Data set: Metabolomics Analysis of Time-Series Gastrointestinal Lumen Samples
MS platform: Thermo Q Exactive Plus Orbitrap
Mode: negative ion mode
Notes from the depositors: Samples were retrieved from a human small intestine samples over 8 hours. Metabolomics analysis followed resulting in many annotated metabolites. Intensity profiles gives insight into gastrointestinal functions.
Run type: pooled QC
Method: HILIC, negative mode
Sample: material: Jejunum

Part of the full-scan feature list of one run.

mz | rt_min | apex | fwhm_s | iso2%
192.927 | 9.85 | 2.2e5 | 5 | 37
282.120 | 9.85 | 1.5e5 | 3 | -
90.932 | 9.85 | 1.1e5 | 5 | -
268.104 | 9.85 | 1.7e5 | 6 | -
116.927 | 9.85 | 1.2e5 | 9 | -
362.131 | 9.86 | 1.0e5 | 3 | 5
112.984 | 9.87 | 4.2e5 | 6 | -
154.061 | 9.88 | 2.4e5 | 2 | -
711.219 | 9.88 | 1.5e5 | 2 | 10
202.118 | 9.89 | 2.0e5 | 3 | -
241.093 | 9.89 | 1.6e5 | 3 | -
96.968 | 9.90 | 3.2e5 | 3 | -
154.061 | 9.92 | 2.2e5 | 8 | -
274.140 | 9.92 | 1.8e5 | 3 | -
78.957 | 9.92 | 1.4e5 | 6 | -
401.045 | 9.92 | 1.1e5 | 2 | -
545.150 | 9.92 | 1.1e5 | 12 | -
116.927 | 9.92 | 9.7e4 | 2 | -
191.063 | 9.94 | 9.2e4 | 6 | -
195.050 | 9.94 | 3.8e5 | 25 | -
132.866 | 9.94 | 2.2e5 | 10 | -
371.118 | 9.94 | 1.6e5 | 11 | -
260.124 | 9.94 | 1.5e5 | 6 | -
112.984 | 9.95 | 4.6e5 | 4 | -
116.024 | 9.95 | 8.6e4 | 69 | -
232.129 | 9.96 | 2.5e5 | 3 | -
357.103 | 9.96 | 1.6e5 | 4 | -
191.102 | 9.97 | 8.8e4 | 6 | -
89.023 | 9.97 | 2.8e5 | 3 | -
75.007 | 9.97 | 1.2e5 | 8 | -
135.047 | 9.99 | 6.5e5 | 1 | -
259.043 | 10.00 | 2.5e5 | 10 | -
259.140 | 10.00 | 1.2e5 | 4 | -
191.044 | 10.00 | 1.1e5 | 15 | -
135.047 | 10.00 | 6.6e5 | 2 | -
405.100 | 10.00 | 2.3e5 | 6 | -
132.029 | 10.00 | 1.4e5 | 6 | -
96.968 | 10.01 | 2.8e5 | 3 | -
89.023 | 10.02 | 2.8e5 | 2 | -
116.927 | 10.02 | 8.6e4 | 9 | -
243.041 | 10.03 | 3.9e5 | 3 | 11
260.998 | 10.03 | 8.8e4 | 3 | -
331.983 | 10.03 | 1.9e5 | 11 | -
115.002 | 10.03 | 2.0e5 | 1 | -
327.092 | 10.04 | 1.2e5 | 12 | -
115.002 | 10.05 | 2.7e5 | 3 | -
207.013 | 10.05 | 2.6e5 | 3 | -
289.032 | 10.05 | 8.9e4 | 8 | -
311.004 | 10.05 | 8.6e4 | 3 | -
289.023 | 10.06 | 6.0e5 | 2 | 4
304.981 | 10.06 | 4.5e5 | 2 | -
196.922 | 10.06 | 3.3e5 | 2 | -
465.018 | 10.06 | 1.6e5 | 2 | -
237.887 | 10.06 | 1.4e5 | 2 | -
97.958 | 10.06 | 1.2e5 | 2 | -
336.858 | 10.06 | 1.1e5 | 2 | -
291.002 | 10.06 | 8.6e4 | 2 | -
451.054 | 10.07 | 2.5e5 | 2 | 78
191.018 | 10.07 | 2.7e5 | 3 | -
405.117 | 10.07 | 1.3e5 | 3 | -
135.047 | 10.08 | 3.9e5 | 3 | -
115.002 | 10.08 | 3.0e5 | 2 | -
89.023 | 10.08 | 2.8e5 | 6 | -
355.087 | 10.08 | 1.9e5 | 2 | -
114.987 | 10.09 | 1.8e5 | 1 | -
665.213 | 10.11 | 3.5e5 | 3 | 7
701.190 | 10.11 | 2.9e5 | 3 | 34
711.219 | 10.11 | 1.6e5 | 3 | 8
116.927 | 10.11 | 1.5e5 | 5 | -
61.987 | 10.11 | 9.5e4 | 4 | -
131.983 | 10.11 | 1.6e5 | 4 | -
116.985 | 10.11 | 1.5e5 | 3 | -
115.988 | 10.11 | 1.4e5 | 3 | -
388.935 | 10.12 | 1.5e5 | 3 | -
386.938 | 10.12 | 3.7e5 | 3 | -
387.939 | 10.12 | 1.6e5 | 3 | -
322.940 | 10.13 | 1.4e5 | 6 | -
500.918 | 10.13 | 8.9e4 | 3 | 58
262.929 | 10.14 | 2.6e5 | 4 | 59
373.010 | 10.14 | 1.6e5 | 6 | -
305.035 | 10.14 | 1.6e5 | 13 | -
148.948 | 10.14 | 1.3e5 | 6 | -
246.959 | 10.14 | 1.2e5 | 8 | -
133.013 | 10.16 | 3.0e5 | 3 | -
128.876 | 10.16 | 9.1e4 | 7 | -
170.869 | 10.16 | 1.3e5 | 9 | -
126.879 | 10.16 | 1.2e5 | 3 | -
172.866 | 10.16 | 8.6e4 | 7 | -
226.965 | 10.17 | 2.1e5 | 12 | -
96.968 | 10.17 | 1.7e5 | 9 | -
133.013 | 10.17 | 3.9e5 | 1 | -
132.866 | 10.18 | 1.9e5 | 3 | -
112.984 | 10.19 | 3.5e5 | 2 | -
133.013 | 10.19 | 4.7e5 | 1 | -
133.013 | 10.20 | 6.0e5 | 1 | -
112.984 | 10.20 | 3.7e5 | 1 | -
146.937 | 10.20 | 1.3e5 | 24 | -
132.866 | 10.21 | 2.4e5 | 3 | -
160.840 | 10.21 | 2.3e5 | 6 | 104
114.987 | 10.21 | 1.9e5 | 5 | -
112.984 | 10.23 | 3.7e5 | 1 | -
539.137 | 10.23 | 1.1e5 | 2 | 33
135.028 | 10.24 | 3.4e5 | 7 | -
549.166 | 10.24 | 1.0e5 | 2 | -
112.984 | 10.25 | 4.1e5 | 2 | -
160.840 | 10.26 | 2.2e5 | 5 | -
116.927 | 10.26 | 8.9e4 | 12 | -
146.937 | 10.27 | 1.5e5 | 4 | -
135.028 | 10.27 | 3.5e5 | 2 | -
146.937 | 10.28 | 1.5e5 | 1 | -
89.023 | 10.29 | 2.4e5 | 2 | -
135.028 | 10.30 | 3.7e5 | 2 | -
132.866 | 10.30 | 2.4e5 | 2 | -
469.202 | 10.30 | 1.9e5 | 3 | 5
112.984 | 10.31 | 4.2e5 | 4 | -
132.866 | 10.31 | 2.6e5 | 1 | -
89.023 | 10.31 | 2.5e5 | 3 | -
96.959 | 10.31 | 1.7e5 | 3 | -
96.968 | 10.32 | 1.8e5 | 6 | -
135.047 | 10.32 | 2.1e5 | 13 | -
135.028 | 10.33 | 3.2e5 | 1 | -
383.118 | 10.33 | 3.9e5 | 9 | -
132.866 | 10.33 | 3.1e5 | 3 | -
160.840 | 10.33 | 2.4e5 | 3 | -
316.928 | 10.33 | 9.4e4 | 10 | -
115.002 | 10.34 | 8.7e4 | 2 | -
160.975 | 10.35 | 1.4e5 | 3 | -
115.002 | 10.35 | 1.0e5 | 11 | -
75.007 | 10.35 | 9.8e4 | 13 | -
112.984 | 10.35 | 4.6e5 | 1 | -
146.937 | 10.35 | 1.9e5 | 4 | -
135.028 | 10.35 | 3.2e5 | 4 | -
146.937 | 10.36 | 2.2e5 | 1 | -
405.100 | 10.37 | 4.5e5 | 9 | -
195.050 | 10.37 | 4.4e5 | 10 | -
112.984 | 10.38 | 4.5e5 | 4 | -
132.866 | 10.38 | 3.3e5 | 5 | -
276.033 | 10.38 | 1.1e5 | 10 | -
89.023 | 10.39 | 2.3e5 | 2 | -
172.829 | 10.39 | 9.0e4 | 8 | -
160.841 | 10.40 | 2.5e5 | 2 | -
162.838 | 10.40 | 2.4e5 | 5 | -
146.937 | 10.40 | 2.2e5 | 2 | -
170.832 | 10.40 | 1.6e5 | 14 | -
249.014 | 10.40 | 1.4e5 | 14 | -
146.960 | 10.40 | 1.2e5 | 1 | -
259.043 | 10.41 | 4.1e5 | 40 | 1
321.013 | 10.42 | 1.8e5 | 26 | -
288.936 | 10.42 | 1.7e5 | 7 | 13
75.007 | 10.42 | 8.7e4 | 7 | -
136.908 | 10.43 | 1.1e5 | 2 | -
434.870 | 10.43 | 3.7e5 | 9 | -
146.937 | 10.43 | 2.4e5 | 3 | -
178.948 | 10.43 | 2.3e5 | 15 | -
372.900 | 10.43 | 1.7e5 | 27 | -
146.960 | 10.44 | 4.7e5 | 2 | -
564.828 | 10.44 | 1.1e5 | 6 | -
136.908 | 10.45 | 1.1e5 | 9 | -
502.858 | 10.45 | 1.1e5 | 13 | -
450.971 | 10.45 | 8.7e4 | 17 | -
112.984 | 10.46 | 4.1e5 | 3 | -
89.023 | 10.46 | 2.3e5 | 3 | -
146.937 | 10.47 | 2.5e5 | 1 | -
146.960 | 10.48 | 4.2e5 | 2 | -
133.013 | 10.48 | 3.1e5 | 2 | -
102.947 | 10.48 | 1.1e5 | 2 | -
112.984 | 10.49 | 4.3e5 | 2 | -
126.879 | 10.49 | 1.8e5 | 7 | -
146.937 | 10.50 | 2.8e5 | 2 | -
132.866 | 10.52 | 2.9e5 | 1 | -
112.984 | 10.53 | 4.5e5 | 3 | -
126.879 | 10.53 | 2.1e5 | 3 | -
135.028 | 10.53 | 1.0e5 | 7 | -
102.947 | 10.54 | 1.2e5 | 3 | -
146.937 | 10.54 | 3.2e5 | 3 | -
242.943 | 10.54 | 2.0e5 | 79 | -
89.023 | 10.55 | 2.1e5 | 3 | -
102.947 | 10.55 | 1.2e5 | 1 | -
96.968 | 10.55 | 1.2e5 | 4 | -
133.013 | 10.57 | 3.5e5 | 4 | -
102.947 | 10.58 | 1.3e5 | 2 | -
165.039 | 10.58 | 6.0e5 | 16 | -
112.984 | 10.58 | 4.5e5 | 2 | -
133.013 | 10.58 | 3.6e5 | 3 | -
132.866 | 10.58 | 3.1e5 | 5 | -
146.937 | 10.59 | 3.5e5 | 3 | -
128.876 | 10.59 | 1.4e5 | 5 | -
102.947 | 10.60 | 1.4e5 | 1 | -
135.028 | 10.60 | 8.5e4 | 27 | -
126.879 | 10.60 | 2.4e5 | 4 | -
89.023 | 10.61 | 2.1e5 | 6 | -
136.908 | 10.63 | 1.2e5 | 2 | -
132.866 | 10.63 | 3.7e5 | 5 | -
160.841 | 10.63 | 2.5e5 | 4 | -
102.947 | 10.63 | 1.5e5 | 3 | -
146.937 | 10.65 | 3.9e5 | 4 | -
160.840 | 10.65 | 2.2e5 | 1 | -
112.984 | 10.65 | 4.4e5 | 2 | -
128.876 | 10.67 | 1.4e5 | 3 | -
102.947 | 10.68 | 1.6e5 | 3 | -
